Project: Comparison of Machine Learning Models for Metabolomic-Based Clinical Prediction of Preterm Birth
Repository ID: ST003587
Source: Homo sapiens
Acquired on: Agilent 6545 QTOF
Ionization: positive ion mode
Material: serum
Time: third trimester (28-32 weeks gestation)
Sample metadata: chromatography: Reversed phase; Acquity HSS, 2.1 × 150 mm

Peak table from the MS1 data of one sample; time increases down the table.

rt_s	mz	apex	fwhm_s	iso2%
351	220.086	5.0e2	3	-
352	307.157	3.3e3	4	-
352	202.113	2.7e3	4	-
352	291.052	2.4e3	4	-
352	360.056	1.2e3	3	-
352	219.089	1.2e3	3	-
352	403.228	7.9e2	4	-
352	203.109	6.8e2	4	-
352	217.086	5.8e2	2	-
352	432.163	5.3e2	3	-
352	297.172	3.5e3	3	-
352	419.194	2.0e3	4	-
352	161.065	1.2e3	9	-
352	324.135	1.2e3	4	-
352	191.061	7.8e2	4	-
352	333.038	5.1e2	4	-
352	235.092	1.6e3	8	-
352	203.065	8.0e2	3	-
352	190.000	6.5e2	5	-
352	112.990	5.0e2	9	-
353	237.109	1.9e3	10	-
353	71.085	1.3e3	7	-
353	581.349	1.9e3	8	-
353	253.103	6.6e2	9	-
354	375.234	2.7e3	8	-
354	329.193	2.5e3	6	-
354	172.028	1.7e3	6	-
354	241.104	3.5e3	4	-
354	283.151	1.9e3	5	-
354	136.056	1.2e3	8	-
354	281.135	9.5e2	11	-
354	274.658	1.4e3	3	-
354	196.131	7.9e2	4	-
354	219.095	7.8e2	2	-
354	129.090	7.6e2	3	-
354	290.045	5.8e2	9	-
355	123.080	1.9e3	6	-
355	179.599	1.4e3	3	-
355	149.012	1.1e3	8	-
355	125.095	6.3e2	3	-
